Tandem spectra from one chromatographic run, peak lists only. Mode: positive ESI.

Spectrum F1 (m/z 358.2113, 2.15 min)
98.0647,91|110.0757,90|116.0763,38|120.0823,44|126.0580,112|127.0644,47|142.1259,999|155.1300,37|156.0774,178|156.9351,47|173.0150,49|176.1301,53|182.0102,44|195.1213,79|199.1085,38|213.1274,38|216.1150,38|223.0611,37|224.1426,46|228.1431,51|242.1527,38|266.0366,38|274.1610,152|285.0744,38|294.1807,71|299.9525,46|353.1934,54|358.2095,309

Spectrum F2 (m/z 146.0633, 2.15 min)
84.0897,62|104.0484,40|119.0525,58|122.0229,38|124.0197,86|128.0545,119|129.0591,37|146.0643,999

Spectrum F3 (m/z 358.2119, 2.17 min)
86.0736,63|87.0657,51|99.0704,60|110.0773,70|119.9097,43|126.0590,109|142.1255,999|143.1310,77|144.1280,43|156.0796,336|159.0498,43|161.0490,48|181.0510,44|195.1127,89|213.1275,53|225.1194,48|228.1358,80|239.1702,73|255.1521,92|261.0571,51|265.1301,58|267.1743,92|274.1566,108|294.2110,58|305.8122,56|351.9883,58|352.2003,120|358.2080,271

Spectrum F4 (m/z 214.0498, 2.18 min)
84.9628,165|103.0570,107|105.0741,999|108.0490,89|127.0906,107|144.0009,317|178.1111,138|193.1260,76|198.1571,120|206.1119,112|207.0668,116|214.0497,647

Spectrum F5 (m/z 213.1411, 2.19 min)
79.0589,86|84.9650,91|105.0733,526|106.0790,86|119.0044,52|120.0145,52|125.9881,39|143.9993,127|150.0665,60|156.0113,47|162.0164,50|192.0188,43|192.1368,104|200.9935,41|213.1400,999

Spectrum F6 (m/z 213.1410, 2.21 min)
79.0606,88|84.9644,45|105.0743,701|106.0765,158|109.0797,68|125.9731,47|137.0587,45|143.9942,36|162.0110,54|162.9976,41|168.0681,41|188.9731,63|189.9991,41|190.0461,63|190.9388,38|194.9367,38|198.0356,54|203.0016,47|213.1397,999

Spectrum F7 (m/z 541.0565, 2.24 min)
97.0339,65|111.0622,75|155.1124,77|156.0157,518|157.0157,161|180.0911,87|222.9939,63|234.1110,63|268.0665,63|271.0330,999|272.0305,87|273.0289,63|314.0379,65|320.9893,96|330.1596,123|335.0981,65|347.0317,94|357.9345,77|363.0187,79|397.1017,67|402.0274,77|432.2521,67|442.2420,70|450.9778,87|471.9101,77|487.1437,67|536.2800,67|539.2801,79

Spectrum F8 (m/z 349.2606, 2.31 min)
98.0987,104|113.1207,150|129.1430,160|136.0788,114|150.0750,82|153.0635,91|157.0812,88|159.1150,111|162.0983,88|167.9599,91|188.1124,98|188.1316,140|204.1085,180|209.1191,91|212.1499,91|221.1341,98|247.9346,104|256.0526,111|268.1073,127|269.8228,127|275.1855,160|287.0849,95|295.1022,98|295.1976,95|307.2238,114|337.1297,88|347.1313,85|349.2618,999

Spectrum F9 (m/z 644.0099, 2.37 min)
113.0750,43|181.1049,54|198.9931,46|213.1303,61|215.1415,141|234.0722,44|246.9253,52|269.0914,55|295.1160,52|306.0903,70|316.9938,49|324.1197,74|333.0887,46|360.1994,46|424.4184,49|439.9709,81|503.2481,49|539.1965,46|556.1451,44|584.3095,60|593.1301,47|598.5140,46|602.0080,95|620.7462,46|641.0085,106|641.5062,84|641.9916,60|644.0084,999

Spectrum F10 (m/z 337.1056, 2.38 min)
119.0829,79|121.0185,90|132.0892,71|159.0607,61|159.0976,185|171.1165,50|174.1040,63|175.1324,55|177.0565,63|180.0763,71|195.0347,66|201.0087,58|205.1115,50|212.1161,119|226.0173,58|248.1765,53|252.1414,92|268.9659,58|272.1059,77|275.1432,53|277.1425,66|284.0998,95|285.1831,53|313.1996,50|319.1072,153|321.3133,55|335.2281,50|337.1099,999

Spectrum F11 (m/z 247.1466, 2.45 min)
84.0872,116|98.0995,44|100.0809,105|101.0759,41|112.1161,241|113.1205,50|118.0443,84|119.0527,242|120.0589,166|128.1042,67|129.1422,422|132.0424,47|146.0404,305|147.0465,107|155.1215,391|156.1187,66|161.0278,52|181.0718,66|203.0998,114|210.1062,399|223.0786,59|229.2050,271|230.2047,48|237.0904,45|238.0943,48|239.1093,45|239.1359,162|247.1472,999

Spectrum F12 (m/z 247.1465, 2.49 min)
84.0858,105|91.0591,39|98.1004,35|100.0794,52|112.1163,304|113.0747,32|113.1197,32|117.0364,38|118.0458,40|119.0523,291|120.0614,179|129.1418,369|130.1458,43|132.0418,53|145.0339,75|146.0398,300|147.0458,60|155.1217,492|156.1229,83|203.0965,139|203.2256,36|210.1049,340|212.1789,35|229.2048,287|230.2058,56|237.0930,42|239.1345,101|247.1467,999

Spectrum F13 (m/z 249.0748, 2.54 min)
84.0859,240|98.1006,324|112.1160,386|117.0425,204|119.0536,546|120.0602,249|129.1445,644|130.1471,404|145.0125,151|145.0313,218|146.0378,457|147.0464,631|155.1216,999|156.1256,329|165.0671,173|175.0699,244|189.1048,160|210.1054,346|211.1108,213|212.1762,222|222.0547,151|224.0829,169|229.2052,315|229.2291,164|230.2061,346|239.0582,160|239.1339,710|247.1483,586

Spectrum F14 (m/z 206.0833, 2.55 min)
81.0581,42|84.9639,59|87.0474,36|105.0382,40|117.0606,44|118.0408,75|118.0691,127|119.0748,40|121.0719,38|130.0707,404|131.0715,47|132.0845,164|137.0676,45|142.0716,95|143.0690,65|146.0637,307|148.9825,57|160.0797,560|161.0193,40|170.0634,164|178.0435,81|188.0740,324|189.0760,81|206.0831,999

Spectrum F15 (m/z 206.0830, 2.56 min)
103.0601,29|105.0400,45|115.0603,24|117.0561,35|117.0804,45|118.0683,279|128.0509,46|130.0706,545|131.0701,91|132.0860,47|143.0146,33|143.0719,82|144.0845,57|146.0633,166|147.0488,25|159.0942,59|160.0543,28|160.0809,322|166.9174,35|170.0630,192|181.0174,29|188.0094,40|188.0755,385|189.0763,54|196.0752,42|206.0837,999

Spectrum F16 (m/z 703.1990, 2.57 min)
126.0584,113|145.0717,55|162.0575,999|163.0613,57|190.0517,217|208.0588,225|213.0432,57|229.0639,59|248.9968,59|250.0752,89|253.1419,60|259.0324,74|270.0793,125|316.0822,144|334.0940,77|335.0981,64|352.1052,181|366.1284,59|443.1161,87|444.2350,62|485.0965,60|496.5498,72|502.2280,77|514.5557,59|538.7933,60|554.9011,57|644.0184,160|703.1979,483

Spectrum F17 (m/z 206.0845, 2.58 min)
105.0390,175|109.0323,70|118.0694,338|125.9905,76|128.0495,55|129.0569,61|130.0699,463|132.0857,239|143.9969,58|144.0830,61|146.0660,233|153.0230,67|160.0771,571|161.0802,99|166.0916,70|167.9498,50|170.0619,70|173.0879,90|177.9503,90|178.0429,58|182.9168,73|188.0760,734|189.0804,87|195.0330,61|202.9839,70|204.0368,58|206.0827,999

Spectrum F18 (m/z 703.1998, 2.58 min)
127.0430,90|138.0560,71|162.0588,999|163.0590,217|174.0616,68|190.0535,704|203.1094,87|204.0931,149|208.0408,118|262.0743,120|316.0518,68|334.0939,163|336.1069,135|337.0740,76|352.1055,177|405.0719,80|497.2192,87|502.6002,99|513.1636,85|529.2577,83|532.5119,104|539.0990,71|585.6143,73|601.1603,83|602.0462,78|644.0041,345|645.0104,90|703.1910,317

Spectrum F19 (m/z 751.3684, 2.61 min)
126.0587,249|138.0587,845|144.0693,92|168.0688,683|171.1188,79|181.1020,138|186.0802,272|199.1090,211|199.1851,79|200.0557,80|204.0891,555|294.1819,154|312.1918,90|330.1630,62|366.0993,55|366.1397,999|367.1455,192|368.1454,62|407.2620,53|426.2304,57|481.5187,57|510.2513,54|539.3710,59|545.2911,474|546.3109,65|589.3182,99|670.3430,131|670.8308,68

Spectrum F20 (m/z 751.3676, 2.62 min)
96.0500,45|126.0577,116|138.0589,756|139.0593,62|144.0697,103|168.0687,283|169.0745,45|181.1020,52|186.0779,223|199.1103,110|204.0894,782|205.0942,77|227.1759,40|284.2061,40|294.1835,97|330.1803,42|366.1385,999|367.1083,44|367.1439,161|426.2368,81|521.3634,47|545.2954,302|546.2977,125|589.3270,78|589.8196,43|670.3401,73|670.8397,93|751.3736,59

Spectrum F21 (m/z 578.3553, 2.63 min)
98.0495,45|98.0657,51|126.0643,119|140.0734,105|142.1279,277|167.1237,47|195.1202,127|213.1233,129|215.1404,261|217.0374,58|230.0313,45|267.1813,48|299.1415,43|308.0515,47|312.1949,243|313.2010,66|315.2029,43|331.2122,45|358.0167,51|401.2898,69|409.2507,236|410.2652,111|468.6834,53|507.8940,47|508.0941,48|518.5547,47|550.1418,53|578.3585,999

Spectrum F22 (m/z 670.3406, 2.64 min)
126.0595,258|138.0574,166|144.0689,42|145.0762,42|168.0704,161|171.1166,55|181.1023,66|186.0792,389|199.1177,45|204.0897,999|205.0923,124|210.1189,36|286.9369,36|312.1927,40|324.0759,37|366.1428,55|393.9687,39|488.4716,46|514.2599,41|540.0093,51|545.2911,148|546.3013,76|553.2849,37|622.0284,258|623.0352,73|651.3574,37|663.5947,39|668.3955,52

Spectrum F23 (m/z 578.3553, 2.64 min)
82.0702,50|126.0359,56|126.0585,115|140.0722,212|142.1260,597|167.0822,58|167.1250,60|176.1148,51|177.8617,56|181.0569,75|215.1401,370|220.1063,50|252.0433,60|267.1399,75|267.1742,150|312.1587,67|312.1909,349|313.1948,101|316.1489,111|352.0770,62|404.0851,51|409.2487,322|410.2471,74|438.7678,62|441.5316,55|463.0776,50|530.0256,58|578.3554,999

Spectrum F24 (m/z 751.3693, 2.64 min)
138.0599,618|168.0669,279|169.0696,135|181.1008,99|182.1041,85|199.1115,207|204.0878,243|268.0818,118|294.1865,145|312.1972,141|335.2159,85|366.1429,999|367.1443,118|408.0434,108|425.2625,151|452.0228,112|502.0433,92|506.4422,112|545.2914,358|546.3001,105|557.1229,92|568.7961,105|589.3271,174|607.6866,115|622.0436,89|681.2083,99|685.5090,92|726.2413,89

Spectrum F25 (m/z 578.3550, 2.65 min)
119.0494,35|120.0860,35|126.0592,74|140.0687,56|142.1271,373|143.1291,39|164.0014,41|184.1568,35|213.1295,47|215.1437,127|219.8245,52|239.1776,87|267.1731,97|268.1827,40|273.1378,42|311.1682,42|312.1921,370|313.1885,64|391.4059,41|403.2409,36|409.2477,228|410.2436,62|419.3066,42|447.0093,44|507.2204,39|507.8001,42|563.9385,46|578.3553,999

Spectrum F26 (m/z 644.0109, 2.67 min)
162.0511,86|180.9997,69|188.0068,69|208.1083,74|234.1225,83|288.9198,66|303.0662,66|307.9547,88|334.0063,76|346.1803,66|369.9633,83|373.0756,69|404.1372,83|438.8391,79|464.0368,81|481.4821,93|484.7651,76|514.1888,86|530.1122,101|561.1712,71|602.0352,182|622.0265,88|627.2049,83|640.9127,71|640.9559,69|641.0037,118|641.5145,76|644.0129,999

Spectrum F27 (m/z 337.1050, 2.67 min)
117.0570,57|118.0693,178|119.0773,266|120.0811,100|140.0727,81|142.0703,63|142.1200,115|143.1199,54|149.0950,76|149.1340,52|158.1047,85|159.0990,102|160.0345,50|174.0831,54|176.1100,631|177.0476,52|177.1159,76|225.0538,61|238.0872,63|245.1652,48|252.0790,72|260.1568,76|290.1520,61|308.0804,52|331.0474,48|331.2148,61|335.1959,176|337.1058,999

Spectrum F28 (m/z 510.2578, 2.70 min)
116.0722,76|123.0389,70|126.0931,79|128.1103,356|147.0479,111|163.0421,450|167.0864,88|167.8599,108|175.0461,85|204.0995,152|220.0980,289|244.0281,76|251.1545,82|256.0443,108|257.2993,102|259.1569,73|275.1770,120|291.1674,202|346.2210,79|348.2345,342|349.2322,120|364.2240,123|388.1521,73|397.1604,82|452.0518,91|453.1255,79|475.6599,99|510.2591,999

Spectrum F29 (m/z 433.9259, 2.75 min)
75.0977,39|86.1016,115|119.0505,69|147.0480,999|148.0524,40|156.0786,160|183.1510,156|191.0758,52|199.0392,41|203.1157,47|204.1040,535|211.1646,43|218.1226,69|221.1298,57|235.1311,41|261.1310,53|274.1904,63|275.1782,219|292.2031,350|293.9626,39|338.6771,41|368.8965,39|396.2312,54|396.9038,40|398.1125,44|406.2291,41|421.2081,67|431.2575,51

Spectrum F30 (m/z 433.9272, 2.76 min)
86.1017,21|119.0532,124|147.0475,999|156.0792,28|183.1536,22|203.1193,39|204.1041,497|211.1488,21|218.1185,24|221.1316,50|274.1912,29|275.1757,127|292.2029,413|396.2356,22

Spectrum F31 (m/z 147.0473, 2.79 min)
91.0596,73|97.9971,19|119.0538,492|124.0163,29|147.0481,999

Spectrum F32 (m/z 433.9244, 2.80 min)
110.0761,31|119.0524,130|129.1398,28|147.0471,999|156.0781,46|183.1506,34|203.1200,33|204.1044,584|218.1165,29|221.1281,56|275.1767,185|292.2040,349|318.1821,38|348.1189,32|367.1659,30|391.2428,27|396.2295,40|396.9037,28|403.2485,20|421.2167,64|433.9300,31

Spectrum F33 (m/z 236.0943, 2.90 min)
102.9765,30|116.0517,73|120.0699,43|127.0413,32|129.1417,35|138.0942,28|144.0487,28|146.1005,32|147.0425,28|148.1253,28|150.0648,25|152.9527,33|160.1542,41|162.0211,55|162.0580,999|163.0607,110|174.9848,30|177.0552,32|189.9894,46|190.0502,120|191.0548,38|191.1418,30|202.1432,49|207.1059,39|224.0504,65|231.9456,49|236.0939,189

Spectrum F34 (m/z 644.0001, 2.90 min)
110.0694,883|128.1112,744|183.1538,628|193.1252,790|199.0776,674|227.0832,674|242.0252,628|263.1214,837|268.1330,790|312.9894,744|333.1661,697|338.9542,651|350.3958,767|377.2140,628|408.1411,720|414.4532,628|439.2021,999|444.1017,790|454.1007,651|482.1211,813|573.1173,837|581.3090,674|605.7159,767|630.8640,860|641.0182,651|641.3782,953|642.2238,720|642.3475,744

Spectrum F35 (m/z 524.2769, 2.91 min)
86.1021,65|87.0477,61|110.1085,57|119.0552,77|128.1107,347|145.0325,260|147.0492,330|148.0466,57|151.0407,55|162.0591,64|171.0324,48|177.0563,735|178.0591,168|204.1070,186|205.1055,59|234.0876,51|234.1168,151|236.0427,48|260.1326,48|325.2118,74|330.2218,49|348.2258,99|378.2382,117|391.2348,59|441.1934,87|468.7628,54|521.1365,52|524.2727,999

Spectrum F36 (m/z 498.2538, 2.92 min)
117.0353,97|120.0876,133|125.0655,64|145.0305,370|147.0447,84|149.0617,90|177.0562,999|178.0578,198|183.1601,77|185.1347,51|199.9759,54|204.9138,51|205.1055,52|233.1320,75|234.1180,150|301.1087,60|304.2048,67|305.1878,67|306.1877,56|322.2139,385|348.2253,75|408.0805,52|418.1718,56|427.1841,56|451.2539,58|476.8051,56|496.2737,137|498.2603,902

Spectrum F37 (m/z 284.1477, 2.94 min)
86.1077,46|91.0591,37|97.0713,64|99.8864,45|110.1059,43|119.0535,120|120.0565,46|137.1016,37|147.0484,999|148.0509,152|149.0526,58|157.1346,38|162.0275,41|173.0024,46|182.1120,48|184.0983,69|204.1068,123|205.1054,38|209.1815,38|240.1730,38|258.1874,57|261.0447,41|264.0694,45|265.2637,37|266.2533,38|274.1835,46|275.2128,38|276.2182,40

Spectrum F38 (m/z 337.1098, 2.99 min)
84.0841,763|102.0576,736|119.0555,605|120.0661,815|122.0272,684|133.1054,605|145.0307,789|161.1411,999|207.1015,552|211.0194,526|214.8297,631|216.1080,657|217.1569,579|218.1084,789|228.0725,710|233.0972,763|236.9491,894|239.0560,920|257.1345,579|258.0155,894|260.0191,552|261.0784,552|296.7831,684|302.1140,579|313.0017,736|319.2838,552|320.2046,552|331.2106,973

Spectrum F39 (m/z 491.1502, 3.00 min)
129.1094,114|147.0468,999|147.1168,135|161.1087,93|165.0949,90|177.0568,292|180.9835,81|205.1067,87|212.0108,84|235.1078,87|235.1495,81|255.1105,84|269.1360,108|277.1248,90|315.1370,223|327.2599,102|327.7862,93|335.0640,87|345.1081,250|346.1119,117|357.8615,90|371.0966,99|422.2157,84|453.5003,81|467.2446,87|475.0849,84|475.1671,120|483.7791,81

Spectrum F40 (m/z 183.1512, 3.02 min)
85.0683,49|97.9740,36|101.9410,55|131.9764,59|141.9604,168|156.1419,999|157.1427,44|159.9383,34|159.9745,239|164.1080,69|176.0974,93|183.1512,319

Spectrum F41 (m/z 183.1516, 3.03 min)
76.8983,121|113.9695,74|114.9709,53|125.9900,136|141.9659,94|156.1430,999|159.9707,242|160.9686,124|161.1019,62|177.0232,50|177.9790,59|178.9988,59|183.1523,707

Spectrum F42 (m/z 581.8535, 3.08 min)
147.0461,113|148.0909,82|151.1129,82|155.1572,85|183.1567,95|195.1165,95|211.1450,277|242.0741,72|243.0526,74|246.9234,85|273.0174,72|294.1868,92|300.8797,87|306.1843,74|403.2412,108|409.1892,72|409.2365,223|456.5263,87|474.8009,118|489.6541,82|501.6838,74|509.7772,77|521.1672,131|526.8364,85|560.6426,77|579.3347,92|580.2883,82|581.8536,999

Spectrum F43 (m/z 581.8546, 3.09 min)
183.1508,102|211.1145,66|211.1518,151|213.1268,59|239.0311,70|263.1364,66|302.0672,66|308.1964,104|312.1917,259|321.1956,76|340.3205,62|343.1671,61|369.7451,76|370.2241,97|409.2447,212|413.2354,108|432.2469,66|475.2758,78|476.7222,95|491.2368,102|505.1193,66|516.3343,93|525.3123,157|525.7983,79|544.3317,125|560.2745,83|579.3582,61|581.8571,999

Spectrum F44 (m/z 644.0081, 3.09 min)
91.0444,87|98.9959,110|148.0491,81|177.0536,182|178.0559,110|191.0776,84|213.1273,141|223.0516,87|243.1742,115|254.0414,110|284.2273,81|287.9621,87|317.1667,87|367.1046,81|367.1315,104|387.0381,115|460.2574,139|496.9582,98|523.3326,98|542.0813,84|543.0620,84|545.1716,98|570.8166,90|573.8717,84|582.0126,115|641.0038,254|641.2119,90|644.0129,999

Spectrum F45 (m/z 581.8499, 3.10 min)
147.0471,63|167.1239,92|181.1187,56|183.1583,119|193.1305,76|211.1468,166|215.1438,85|216.1316,56|266.0918,63|308.1925,56|312.0556,54|331.0662,59|335.2207,58|399.6749,59|403.2641,63|409.2456,83|410.2489,65|430.2391,54|431.2543,54|474.7868,58|516.3404,74|525.3197,113|525.8099,126|528.2834,81|544.3171,128|578.3196,54|579.6461,63|581.8510,999

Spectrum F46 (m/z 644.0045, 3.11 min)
134.9906,63|162.0580,95|177.0518,102|189.0483,78|193.1288,73|256.2164,65|265.1589,68|289.7650,92|290.0424,87|292.9656,75|334.1120,82|351.1879,82|361.0170,65|416.0744,63|443.5300,73|462.0891,85|510.5966,82|575.9250,78|595.1938,78|602.0165,242|621.9661,68|627.3362,92|640.9762,92|641.0168,129|641.3668,90|641.4355,82|642.3529,68|644.0070,999

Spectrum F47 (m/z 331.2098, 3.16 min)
85.0328,44|98.0663,44|140.0420,63|149.0605,44|153.1263,60|164.9844,60|165.0638,74|167.0407,66|176.9851,69|189.1155,69|193.0754,49|195.1307,99|198.1469,52|203.0247,80|205.7678,63|214.9926,85|215.1205,71|220.0593,47|255.1595,47|264.1153,66|280.1914,74|282.9941,58|301.8464,49|310.0730,85|314.0984,52|314.2133,47|329.1977,272|331.2080,999

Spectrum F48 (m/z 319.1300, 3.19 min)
95.0561,50|118.0683,52|131.9170,52|134.0692,108|159.0961,52|166.0539,207|172.9464,49|186.0882,94|188.0734,176|194.0861,92|195.0835,52|196.0694,50|198.1574,52|214.0867,211|228.0945,68|255.1118,99|256.1003,792|257.1051,73|261.0916,61|274.1132,84|284.0957,151|287.1369,57|301.1333,103|302.1005,999|303.1064,336|303.1575,59|316.2595,64|319.1325,508

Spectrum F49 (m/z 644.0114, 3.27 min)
134.0149,96|147.0491,254|159.1035,116|190.9136,90|197.1447,96|226.9882,79|227.1288,76|244.1440,99|359.1331,82|371.0799,85|379.1158,96|386.0827,79|396.0732,87|433.2143,124|442.2426,79|477.5780,79|482.0777,87|515.5695,79|581.1126,82|594.7216,87|622.0180,82|640.3754,119|641.0093,85|641.3317,254|641.3798,102|642.1791,79|642.2684,169|644.0091,999

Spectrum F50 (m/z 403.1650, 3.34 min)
115.9673,57|163.0704,54|200.0137,62|202.1180,54|209.0783,57|215.1393,69|248.0631,54|256.0493,59|256.1381,62|271.8442,57|295.0735,64|299.0350,54|301.2118,79|303.1449,79|303.1666,62|310.1330,98|331.1147,62|331.9475,57|335.1981,57|339.2253,64|340.9110,57|357.0756,74|360.0103,106|363.2181,79|377.0984,64|382.0922,66|394.9863,59|403.1616,999

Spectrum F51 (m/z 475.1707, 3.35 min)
124.0783,78|131.0594,115|136.0788,75|180.0821,139|194.0319,75|201.1400,87|208.1490,75|209.0616,69|211.1257,92|225.1041,107|240.1269,124|251.0883,107|271.1435,136|297.1592,81|299.0482,127|299.1418,999|299.9506,95|300.1453,185|314.1073,72|329.1367,84|351.9133,75|357.1777,78|368.7740,78|371.1093,75|390.1543,104|406.8802,72|411.0845,78|475.1727,170

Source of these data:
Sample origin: Homo sapiens
Acquired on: impact
Preparation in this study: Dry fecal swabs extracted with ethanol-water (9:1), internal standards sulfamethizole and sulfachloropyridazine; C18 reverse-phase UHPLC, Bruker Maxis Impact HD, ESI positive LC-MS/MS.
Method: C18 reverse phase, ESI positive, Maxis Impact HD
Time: day 12
Material: feces
Clinical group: healthy
Extract: ethanol-water (9:1)
Title: Malawi Legume Study
Accession: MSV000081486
